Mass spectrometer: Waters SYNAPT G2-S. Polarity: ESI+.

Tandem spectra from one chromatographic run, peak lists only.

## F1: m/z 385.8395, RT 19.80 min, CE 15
{"msms": [[119.050, 91], [124.877, 78], [137.006, 56], [158.932, 42], [167.090, 53], [172.889, 87], [175.011, 60], [194.926, 49], [209.846, 44], [210.839, 100], [210.847, 42], [218.880, 58], [224.776, 47], [232.083, 51], [276.828, 47], [286.794, 49], [295.026, 84], [300.800, 44], [328.746, 44], [331.862, 51], [353.799, 56], [369.796, 62]]}

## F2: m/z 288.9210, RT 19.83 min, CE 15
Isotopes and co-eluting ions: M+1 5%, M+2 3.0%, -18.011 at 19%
{"msms": [[129.878, 34], [132.903, 84], [147.105, 45], [172.857, 43], [186.864, 100], [189.901, 73], [198.928, 55], [204.081, 39], [204.889, 52], [206.831, 36], [209.874, 43], [210.873, 41], [212.885, 39], [214.882, 36], [227.920, 73], [229.874, 91], [229.881, 47], [229.889, 35], [251.903, 52], [252.898, 52], [254.812, 59], [272.815, 50]]}

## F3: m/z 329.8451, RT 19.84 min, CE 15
{"msms": [[205.839, 18], [207.841, 22], [209.881, 21], [214.836, 21], [217.839, 31], [227.811, 20], [227.885, 18], [231.823, 28], [232.831, 27], [233.830, 20], [247.191, 20], [249.830, 100], [268.806, 24], [270.850, 28], [271.827, 20], [284.857, 34], [287.852, 28], [290.848, 41], [291.844, 18], [294.831, 23], [305.864, 21], [323.880, 18]]}

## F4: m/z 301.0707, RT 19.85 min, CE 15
{"msms": [[132.898, 49], [142.909, 47], [152.904, 35], [152.987, 39], [158.927, 84], [167.956, 35], [175.853, 41], [184.941, 96], [191.858, 39], [192.867, 51], [196.839, 37], [206.831, 63], [208.831, 55], [209.871, 100], [211.883, 53], [212.874, 73], [232.873, 65], [236.869, 37], [242.853, 47], [252.840, 57], [252.899, 37], [267.878, 39]]}

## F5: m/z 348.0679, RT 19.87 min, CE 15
{"msms": [[134.929, 15], [136.062, 60], [140.912, 11], [202.838, 11], [204.757, 14], [204.833, 100], [206.830, 24], [218.830, 9], [222.844, 23], [231.827, 9], [248.826, 19], [248.831, 20], [249.830, 11], [285.266, 15], [289.840, 9], [293.823, 13], [297.815, 9], [309.791, 10], [310.805, 9], [311.841, 9], [319.857, 14], [320.252, 11]]}

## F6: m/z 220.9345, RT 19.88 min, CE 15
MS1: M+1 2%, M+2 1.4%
{"msms": [[120.954, 31], [133.912, 24], [167.876, 100]]}

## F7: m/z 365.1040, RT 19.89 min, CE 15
{"msms": [[118.064, 73], [152.056, 49], [171.866, 70], [174.948, 80], [197.133, 47], [204.906, 89], [208.856, 62], [216.855, 93], [246.847, 49], [247.834, 53], [254.829, 58], [260.839, 47], [264.827, 64], [276.819, 47], [281.317, 51], [287.842, 64], [301.845, 62], [307.852, 80], [317.316, 53], [318.859, 82], [329.838, 49], [365.107, 100]]}

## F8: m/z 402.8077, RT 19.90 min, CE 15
{"msms": [[170.867, 53], [186.913, 40], [206.871, 40], [206.900, 66], [212.826, 42], [229.950, 43], [245.031, 55], [251.806, 49], [255.810, 40], [261.870, 49], [263.803, 43], [264.802, 62], [283.964, 45], [288.757, 42], [289.006, 42], [295.853, 64], [299.811, 49], [306.055, 51], [320.748, 100], [347.815, 43], [349.752, 42], [355.945, 58]]}

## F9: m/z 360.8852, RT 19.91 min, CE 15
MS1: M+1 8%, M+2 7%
{"msms": [[148.164, 32], [170.905, 39], [188.107, 58], [190.854, 29], [206.896, 31], [206.903, 100], [208.862, 28], [233.846, 32], [244.856, 34], [244.863, 25], [246.885, 34], [258.829, 47], [264.795, 37], [264.802, 28], [265.855, 47], [269.104, 27], [271.908, 28], [278.855, 31], [286.782, 31], [295.838, 39], [317.045, 60], [328.380, 28]]}

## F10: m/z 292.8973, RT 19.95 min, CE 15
{"msms": [[121.046, 52], [133.016, 39], [133.105, 93], [140.910, 35], [162.832, 52], [169.927, 43], [172.886, 50], [180.896, 61], [183.116, 46], [189.024, 48], [192.769, 100], [193.082, 67], [193.128, 70], [193.861, 50], [194.917, 61], [195.052, 38], [209.873, 35], [217.050, 57], [227.882, 50], [235.094, 54], [248.881, 65], [265.168, 39]]}

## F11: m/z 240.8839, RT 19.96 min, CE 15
{"msms": [[102.092, 100], [128.109, 68], [132.904, 45]]}

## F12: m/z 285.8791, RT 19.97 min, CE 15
{"msms": [[108.043, 16], [118.900, 14], [134.943, 12], [150.918, 17], [168.924, 19], [172.863, 17], [189.827, 11], [192.868, 40], [196.896, 16], [208.886, 16], [209.875, 100], [211.865, 14], [211.870, 14], [211.886, 21], [212.864, 14], [212.870, 26], [227.877, 26], [227.886, 37], [229.872, 14], [231.827, 16], [248.902, 11], [250.900, 31]]}

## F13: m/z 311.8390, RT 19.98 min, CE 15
{"msms": [[108.080, 39], [124.943, 47], [136.062, 59], [147.193, 43], [160.029, 100], [175.002, 27], [187.832, 55], [191.843, 44], [203.019, 37], [206.872, 28], [209.872, 81], [210.870, 54], [210.876, 64], [211.867, 84], [226.895, 32], [229.881, 55], [251.832, 41], [255.870, 29], [262.173, 31], [266.847, 41], [275.176, 31], [295.834, 29]]}

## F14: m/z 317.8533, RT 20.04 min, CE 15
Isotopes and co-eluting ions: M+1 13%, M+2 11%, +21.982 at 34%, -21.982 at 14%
{"msms": [[128.908, 43], [148.954, 50], [157.003, 70], [173.081, 80], [177.069, 66], [187.097, 73], [196.906, 64], [206.821, 100], [208.886, 41], [211.849, 39], [213.873, 50], [215.835, 41], [215.946, 43], [230.090, 41], [236.828, 43], [243.855, 45], [258.839, 39], [259.110, 84], [262.863, 39], [300.237, 57], [300.895, 48], [301.780, 52]]}

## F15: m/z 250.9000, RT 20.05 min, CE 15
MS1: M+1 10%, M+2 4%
{"msms": [[132.900, 100], [150.915, 66], [190.881, 66], [216.837, 70]]}

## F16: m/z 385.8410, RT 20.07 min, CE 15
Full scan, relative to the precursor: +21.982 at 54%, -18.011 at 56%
{"msms": [[132.081, 38], [141.972, 45], [173.839, 48], [179.982, 45], [180.900, 55], [190.851, 38], [212.856, 100], [218.836, 55], [219.847, 48], [249.832, 98], [256.847, 51], [265.809, 72], [272.787, 42], [283.824, 44], [297.853, 61], [304.806, 52], [308.783, 58], [325.780, 44], [326.803, 50], [328.806, 45], [330.783, 45], [353.986, 44]]}

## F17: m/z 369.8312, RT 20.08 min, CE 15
{"msms": [[100.024, 55], [119.904, 42], [189.868, 100], [192.873, 53], [195.060, 60], [208.862, 39], [209.874, 66], [232.838, 66], [236.839, 55], [249.837, 40], [256.856, 49], [265.852, 38], [271.782, 43], [277.807, 79], [278.813, 36], [279.810, 72], [284.847, 45], [285.922, 55], [286.857, 36], [289.861, 75], [312.791, 38], [335.912, 45]]}

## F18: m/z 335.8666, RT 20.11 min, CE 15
{"msms": [[128.897, 52], [143.044, 38], [144.868, 42], [161.898, 32], [162.912, 56], [169.022, 62], [188.841, 34], [189.850, 56], [191.848, 32], [204.829, 48], [206.825, 32], [206.902, 74], [212.838, 100], [217.056, 32], [224.909, 86], [232.839, 32], [247.091, 32], [253.171, 50], [258.889, 36], [273.868, 44], [283.015, 36], [311.079, 46]]}

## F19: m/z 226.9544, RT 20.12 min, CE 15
{"msms": [[132.895, 81], [168.081, 100]]}

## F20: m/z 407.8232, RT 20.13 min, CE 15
{"msms": [[125.091, 52], [167.919, 26], [174.176, 24], [174.881, 26], [187.007, 57], [229.809, 24], [238.867, 27], [255.814, 32], [264.798, 100], [293.834, 24], [296.827, 38], [300.841, 23], [309.801, 45], [310.776, 28], [313.278, 26], [316.003, 23], [317.794, 45], [327.798, 27], [329.800, 31], [339.897, 24], [346.803, 29], [373.793, 35]]}

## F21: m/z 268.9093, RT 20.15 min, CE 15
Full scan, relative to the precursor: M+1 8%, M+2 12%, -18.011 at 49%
{"msms": [[109.078, 44], [118.943, 42], [141.883, 64], [143.050, 47], [151.913, 73], [171.856, 40], [174.158, 36], [181.916, 62], [182.913, 53], [183.887, 89], [189.872, 100], [192.866, 51], [192.888, 42], [198.936, 56], [206.904, 36], [207.827, 58], [207.881, 40], [209.871, 44], [211.872, 87], [212.873, 91], [228.881, 49], [230.884, 91]]}

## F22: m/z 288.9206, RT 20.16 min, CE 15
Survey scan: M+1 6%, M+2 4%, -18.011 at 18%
{"msms": [[116.874, 40], [132.054, 98], [132.904, 66], [136.906, 54], [142.887, 66], [150.912, 49], [169.920, 39], [185.887, 66], [185.907, 100], [194.868, 44], [200.893, 49], [211.875, 41], [211.889, 39], [216.840, 61], [224.976, 51], [229.871, 97], [229.877, 37], [229.897, 66], [232.019, 41], [250.272, 39], [268.844, 51], [286.785, 46]]}

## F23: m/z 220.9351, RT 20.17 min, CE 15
{"msms": [[106.954, 44], [142.908, 44], [148.909, 47], [168.929, 81], [174.938, 81], [219.092, 100]]}

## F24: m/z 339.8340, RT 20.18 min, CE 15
{"msms": [[132.904, 40], [132.928, 44], [139.890, 58], [171.855, 58], [188.863, 77], [190.841, 53], [195.819, 42], [206.134, 40], [206.903, 53], [207.894, 77], [214.874, 53], [220.834, 42], [222.893, 67], [224.914, 74], [233.834, 79], [235.853, 67], [250.839, 46], [254.943, 63], [262.780, 65], [262.872, 100], [272.922, 42], [280.868, 56]]}

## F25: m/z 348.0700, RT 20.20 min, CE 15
{"msms": [[129.902, 16], [136.061, 85], [137.067, 20], [151.128, 15], [176.120, 18], [188.838, 15], [202.837, 18], [204.833, 100], [222.847, 20], [244.038, 18], [249.832, 20], [249.840, 14], [251.833, 20], [266.830, 26], [266.837, 18], [267.839, 19], [277.813, 14], [281.921, 18], [294.828, 18], [309.791, 27], [313.830, 20], [330.852, 18]]}

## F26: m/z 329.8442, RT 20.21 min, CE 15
{"msms": [[112.923, 31], [132.904, 61], [150.913, 32], [154.801, 42], [170.932, 33], [196.873, 28], [196.892, 33], [214.074, 56], [216.852, 53], [232.833, 90], [240.877, 71], [249.829, 100], [249.840, 42], [250.833, 62], [269.836, 38], [269.843, 39], [270.848, 34], [279.811, 33], [288.849, 66], [288.861, 51], [290.856, 32], [313.051, 46]]}

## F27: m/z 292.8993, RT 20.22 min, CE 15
{"msms": [[118.941, 45], [130.024, 65], [133.846, 28], [134.904, 33], [135.992, 30], [154.888, 32], [157.894, 32], [198.923, 28], [204.881, 49], [205.009, 35], [206.902, 36], [207.877, 33], [222.922, 32], [234.828, 55], [234.863, 44], [240.915, 51], [242.877, 28], [246.882, 30], [255.877, 36], [257.824, 36], [258.892, 27], [258.899, 100]]}

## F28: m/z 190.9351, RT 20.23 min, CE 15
{"msms": [[132.904, 100], [134.941, 59], [135.043, 62]]}

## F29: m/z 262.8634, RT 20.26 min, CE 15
{"msms": [[147.082, 46], [148.921, 26], [161.046, 33], [164.932, 31], [181.122, 39], [207.877, 100], [235.132, 94], [259.102, 54]]}

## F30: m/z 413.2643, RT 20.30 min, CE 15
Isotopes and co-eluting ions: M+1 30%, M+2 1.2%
{"msms": [[133.079, 63], [169.027, 51], [204.836, 78], [235.804, 76], [262.307, 55], [264.805, 51], [266.133, 100], [267.803, 51], [282.875, 61], [283.811, 98], [284.856, 63], [285.797, 57], [292.756, 53], [309.795, 65], [310.792, 63], [328.804, 51], [349.808, 76], [351.826, 59], [353.809, 55], [355.776, 86], [356.800, 55], [368.817, 63]]}

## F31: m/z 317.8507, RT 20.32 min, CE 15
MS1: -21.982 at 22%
{"msms": [[139.888, 39], [152.899, 42], [170.860, 49], [172.859, 100], [172.935, 44], [173.874, 49], [184.878, 58], [184.896, 46], [189.074, 68], [192.869, 51], [206.900, 79], [209.833, 35], [215.794, 42], [230.833, 40], [234.948, 39], [252.820, 33], [256.825, 51], [258.994, 44], [262.841, 39], [265.846, 42], [302.901, 44], [303.903, 39]]}

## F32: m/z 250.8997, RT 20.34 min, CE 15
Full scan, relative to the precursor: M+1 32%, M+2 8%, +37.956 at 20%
{"msms": [[128.910, 35], [132.901, 52], [132.906, 72], [139.016, 49], [139.033, 100], [139.847, 74], [151.924, 98], [152.977, 72], [167.872, 74], [171.868, 88], [200.916, 49], [201.044, 58], [205.838, 37], [211.034, 58]]}

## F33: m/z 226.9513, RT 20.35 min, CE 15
{"msms": [[121.997, 93], [127.897, 47], [132.903, 69], [148.991, 62], [149.905, 71], [149.910, 55], [150.915, 59], [152.904, 100], [169.868, 52], [216.123, 72], [220.830, 75]]}

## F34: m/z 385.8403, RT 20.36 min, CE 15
{"msms": [[120.965, 57], [218.826, 73], [242.924, 65], [246.887, 84], [263.935, 100], [272.174, 95], [276.822, 57], [278.806, 65], [290.856, 78], [295.848, 97], [296.940, 97], [297.835, 57], [300.836, 62], [302.803, 76], [308.826, 76], [314.830, 92], [323.061, 73], [328.818, 57], [339.808, 62], [340.422, 57], [344.762, 95], [369.762, 68]]}

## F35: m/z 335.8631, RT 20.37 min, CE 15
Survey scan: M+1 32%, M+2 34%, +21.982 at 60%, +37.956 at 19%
{"msms": [[132.987, 48], [137.006, 52], [168.969, 50], [171.862, 98], [176.907, 80], [180.916, 67], [183.914, 89], [186.922, 46], [189.870, 80], [206.896, 100], [207.900, 70], [210.129, 50], [224.908, 61], [224.913, 82], [226.913, 46], [239.845, 74], [246.796, 61], [249.830, 76], [249.879, 76], [250.137, 74], [283.190, 85], [288.820, 65]]}

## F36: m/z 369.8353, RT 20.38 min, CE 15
{"msms": [[122.026, 34], [128.997, 31], [136.062, 100], [157.107, 51], [158.039, 49], [192.899, 34], [198.901, 34], [206.015, 34], [209.871, 85], [223.911, 29], [226.831, 32], [233.857, 40], [244.784, 43], [248.822, 37], [259.005, 42], [271.839, 29], [272.302, 42], [273.858, 31], [291.850, 40], [296.844, 37], [311.159, 31], [329.120, 49]]}

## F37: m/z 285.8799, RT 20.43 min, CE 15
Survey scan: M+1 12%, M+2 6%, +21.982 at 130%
{"msms": [[117.069, 16], [135.089, 16], [158.871, 12], [172.855, 8], [172.869, 12], [182.925, 8], [191.860, 12], [192.028, 10], [207.875, 12], [209.873, 100], [210.874, 42], [227.882, 30], [230.880, 11], [236.022, 10], [236.829, 9], [241.837, 8], [245.880, 11], [249.831, 10], [250.903, 31], [266.842, 9], [268.908, 14], [269.223, 9]]}

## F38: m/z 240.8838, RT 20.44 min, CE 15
{"msms": [[132.903, 100], [140.961, 97]]}

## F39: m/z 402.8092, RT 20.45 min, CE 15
{"msms": [[123.067, 55], [175.856, 38], [200.848, 52], [207.904, 67], [219.860, 57], [220.902, 67], [236.849, 54], [249.805, 40], [252.833, 57], [253.822, 39], [264.798, 55], [265.099, 41], [266.854, 47], [278.846, 40], [283.875, 36], [284.843, 53], [298.767, 34], [320.765, 42], [325.814, 64], [338.794, 48], [351.769, 41], [384.888, 100]]}

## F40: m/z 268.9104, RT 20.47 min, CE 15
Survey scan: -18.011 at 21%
{"msms": [[123.944, 45], [127.888, 21], [128.912, 40], [129.984, 44], [141.072, 44], [154.895, 23], [160.969, 31], [171.854, 100], [171.864, 47], [172.860, 27], [177.031, 53], [178.927, 26], [192.885, 25], [209.871, 38], [209.879, 25], [209.887, 26], [209.982, 26], [210.252, 22], [212.878, 25], [224.917, 22], [245.896, 45], [250.836, 31]]}

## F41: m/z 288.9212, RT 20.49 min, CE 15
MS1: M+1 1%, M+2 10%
{"msms": [[112.902, 37], [134.907, 33], [136.064, 69], [144.867, 67], [157.900, 41], [172.863, 55], [190.851, 37], [194.868, 41], [199.096, 37], [206.924, 57], [210.882, 92], [211.835, 53], [212.052, 76], [212.868, 37], [228.877, 45], [228.900, 33], [229.871, 35], [230.835, 69], [233.841, 37], [236.877, 55], [246.230, 63], [256.867, 100]]}

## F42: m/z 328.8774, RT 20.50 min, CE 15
{"msms": [[140.918, 37], [154.079, 27], [158.104, 19], [181.854, 27], [194.882, 28], [198.833, 23], [209.874, 21], [212.829, 18], [217.836, 48], [217.844, 35], [232.821, 23], [232.831, 31], [247.833, 35], [249.831, 24], [252.834, 44], [267.835, 26], [270.848, 30], [287.853, 100], [288.846, 26], [288.856, 28], [290.800, 18], [322.074, 21]]}

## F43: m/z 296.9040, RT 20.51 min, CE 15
{"msms": [[116.931, 17], [138.054, 15], [146.060, 24], [158.011, 29], [162.907, 17], [171.860, 100], [172.857, 13], [173.874, 20], [191.871, 21], [209.874, 47], [211.889, 15], [213.835, 15], [216.941, 13], [232.083, 28], [234.867, 25], [238.817, 15], [242.029, 17], [249.056, 17], [252.877, 17], [255.883, 19], [278.859, 14], [280.846, 15]]}

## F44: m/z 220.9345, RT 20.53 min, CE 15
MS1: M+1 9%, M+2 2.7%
{"msms": [[108.043, 42], [111.889, 36], [132.908, 42], [133.913, 29], [133.918, 100], [138.914, 44], [150.920, 71], [155.103, 29], [156.923, 36], [170.929, 42], [174.950, 40], [209.064, 49], [216.222, 42]]}

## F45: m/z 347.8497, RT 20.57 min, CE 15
{"msms": [[112.902, 28], [136.059, 29], [136.063, 57], [176.023, 76], [177.127, 27], [204.836, 100], [206.820, 31], [207.880, 29], [225.835, 24], [238.837, 25], [245.786, 56], [248.824, 66], [248.832, 46], [249.835, 31], [256.833, 47], [258.188, 25], [260.901, 35], [273.120, 24], [277.064, 46], [288.878, 31], [331.072, 31], [332.999, 50]]}

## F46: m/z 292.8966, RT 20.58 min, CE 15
{"msms": [[132.902, 55], [149.000, 55], [167.858, 63], [168.926, 53], [171.858, 71], [195.844, 90], [201.047, 39], [203.832, 39], [206.899, 53], [207.873, 57], [209.873, 82], [212.870, 45], [215.874, 51], [216.849, 69], [227.882, 86], [231.847, 45], [232.906, 71], [251.885, 53], [254.893, 61], [258.898, 100], [271.851, 51], [276.895, 49]]}

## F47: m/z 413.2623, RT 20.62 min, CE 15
{"msms": [[179.893, 70], [229.867, 38], [233.801, 42], [245.156, 94], [256.849, 100], [262.775, 77], [263.860, 38], [264.792, 41], [289.763, 44], [299.808, 52], [327.804, 38], [328.407, 42], [332.810, 39], [335.787, 44], [336.790, 59], [352.810, 47], [354.755, 44], [355.805, 67], [357.795, 68], [367.760, 58], [376.900, 42], [413.263, 73]]}

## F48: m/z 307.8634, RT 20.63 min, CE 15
{"msms": [[192.870, 6], [209.872, 100], [210.878, 13], [227.885, 12], [250.897, 19], [268.904, 5], [268.914, 6]]}

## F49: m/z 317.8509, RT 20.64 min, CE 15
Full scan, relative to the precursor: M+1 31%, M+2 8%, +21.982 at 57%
{"msms": [[151.100, 61], [152.914, 43], [162.079, 39], [178.907, 32], [188.860, 75], [188.922, 30], [189.879, 45], [190.872, 41], [196.845, 34], [198.837, 42], [211.854, 38], [213.875, 36], [217.823, 100], [233.832, 34], [248.874, 48], [253.829, 32], [257.852, 70], [258.895, 45], [274.817, 55], [286.782, 34], [286.795, 45], [304.793, 52]]}

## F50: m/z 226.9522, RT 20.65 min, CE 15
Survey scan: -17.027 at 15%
{"msms": [[132.903, 56], [149.905, 49], [150.918, 71], [150.945, 63], [151.921, 39], [152.926, 100], [156.892, 63], [168.924, 44], [171.093, 37]]}

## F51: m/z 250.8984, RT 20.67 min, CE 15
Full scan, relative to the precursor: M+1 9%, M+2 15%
{"msms": [[116.933, 37], [121.047, 33], [128.033, 29], [132.904, 100], [133.910, 84], [141.070, 49], [146.940, 41], [149.908, 68], [151.866, 29], [166.931, 28], [167.918, 39], [184.897, 28], [186.055, 77], [187.867, 33], [189.828, 31], [190.875, 75], [198.141, 77]]}

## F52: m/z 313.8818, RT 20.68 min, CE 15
{"msms": [[122.977, 45], [140.962, 38], [148.075, 77], [162.877, 50], [169.864, 48], [170.815, 52], [171.861, 60], [186.128, 68], [187.832, 71], [189.872, 61], [207.881, 39], [221.888, 48], [225.821, 48], [227.880, 57], [230.841, 46], [235.867, 39], [250.841, 98], [253.848, 100], [255.120, 73], [257.865, 46], [258.874, 41], [265.834, 62]]}

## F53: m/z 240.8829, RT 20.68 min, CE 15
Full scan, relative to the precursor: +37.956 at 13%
{"msms": [[113.882, 67], [156.890, 67], [168.920, 60], [172.863, 100], [190.872, 56], [195.084, 60], [208.977, 57], [218.976, 97], [222.897, 87]]}

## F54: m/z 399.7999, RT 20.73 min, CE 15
{"msms": [[109.075, 48], [123.011, 61], [128.870, 48], [134.984, 86], [135.005, 52], [138.914, 50], [169.059, 73], [189.082, 77], [224.835, 52], [226.158, 100], [230.809, 55], [233.815, 84], [267.165, 45], [281.803, 50], [298.800, 94], [298.807, 54], [299.076, 73], [312.818, 52], [330.792, 48], [332.815, 68], [354.804, 50], [364.787, 57]]}

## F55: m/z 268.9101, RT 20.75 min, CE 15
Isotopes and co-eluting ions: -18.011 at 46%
{"msms": [[150.916, 89], [151.147, 100], [152.876, 41], [171.117, 62], [171.859, 49], [191.986, 38], [192.873, 48], [206.921, 41], [209.874, 78], [210.879, 86], [210.887, 98], [211.877, 57], [212.877, 49], [227.891, 73]]}

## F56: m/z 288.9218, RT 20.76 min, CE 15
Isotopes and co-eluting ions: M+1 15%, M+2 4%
{"msms": [[113.901, 33], [132.015, 73], [132.901, 33], [172.858, 53], [177.929, 67], [186.896, 49], [187.884, 37], [189.832, 55], [193.019, 39], [194.872, 82], [194.889, 33], [199.822, 39], [200.871, 33], [210.873, 94], [213.850, 100], [229.861, 67], [229.867, 65], [230.879, 41], [252.896, 37], [259.022, 37], [266.019, 47], [271.840, 45]]}

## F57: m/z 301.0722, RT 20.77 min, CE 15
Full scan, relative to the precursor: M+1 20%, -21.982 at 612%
{"msms": [[118.898, 32], [124.087, 34], [130.072, 34], [138.914, 31], [139.090, 29], [173.893, 26], [175.858, 41], [186.871, 29], [187.838, 25], [192.959, 37], [196.874, 25], [201.859, 48], [207.881, 88], [209.875, 100], [211.889, 28], [212.236, 29], [213.858, 31], [226.893, 61], [232.873, 40], [261.886, 45], [270.093, 80], [276.904, 40]]}

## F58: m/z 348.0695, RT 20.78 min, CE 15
{"msms": [[136.062, 100], [151.098, 16], [169.842, 26], [204.834, 94], [209.872, 33], [213.833, 48], [222.843, 52], [225.895, 17], [229.859, 30], [230.072, 15], [248.829, 34], [249.837, 16], [250.818, 20], [265.870, 15], [266.839, 38], [267.815, 14], [284.841, 23], [293.829, 23], [301.851, 15], [309.796, 24], [328.802, 13], [341.111, 15]]}

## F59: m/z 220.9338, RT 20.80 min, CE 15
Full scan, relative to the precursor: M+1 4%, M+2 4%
{"msms": [[111.888, 26], [133.085, 82], [133.915, 26], [151.921, 42], [159.163, 97], [173.010, 100], [174.880, 31], [187.875, 39], [192.983, 58], [219.098, 60]]}

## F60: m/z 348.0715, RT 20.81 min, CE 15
{"msms": [[119.035, 24], [133.077, 29], [136.059, 35], [136.065, 35], [137.066, 37], [192.851, 28], [204.834, 100], [222.844, 32], [224.878, 23], [237.865, 23], [246.852, 40], [248.831, 36], [249.831, 47], [251.834, 23], [260.119, 38], [267.848, 29], [271.781, 75], [287.852, 25], [289.848, 40], [293.826, 21], [311.834, 31], [312.188, 35]]}

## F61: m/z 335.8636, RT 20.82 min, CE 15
{"msms": [[132.985, 50], [144.869, 48], [162.877, 52], [177.066, 65], [186.831, 57], [187.831, 61], [188.843, 57], [189.873, 58], [190.843, 67], [195.841, 54], [197.041, 100], [198.854, 83], [200.802, 52], [204.830, 56], [219.824, 87], [234.867, 65], [250.839, 61], [252.813, 59], [252.910, 54], [260.899, 53], [271.843, 69], [285.830, 67]]}

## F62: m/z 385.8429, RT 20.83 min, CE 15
{"msms": [[118.923, 35], [156.888, 33], [172.857, 35], [180.902, 94], [184.888, 39], [230.899, 36], [255.855, 35], [256.832, 65], [256.844, 100], [257.822, 36], [261.808, 44], [264.896, 33], [268.852, 48], [272.853, 36], [274.828, 47], [285.805, 48], [297.841, 59], [300.896, 53], [322.835, 76], [323.829, 44], [339.835, 60], [369.893, 36]]}

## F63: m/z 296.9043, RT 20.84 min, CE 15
{"msms": [[120.958, 13], [132.080, 12], [145.915, 14], [171.859, 100], [171.904, 14], [173.855, 9], [174.889, 9], [187.858, 10], [189.874, 13], [191.864, 21], [191.885, 13], [207.879, 17], [209.875, 15], [210.870, 12], [210.882, 15], [225.925, 13], [227.887, 17], [233.855, 16], [234.848, 10], [239.882, 11], [261.854, 34], [279.863, 17]]}
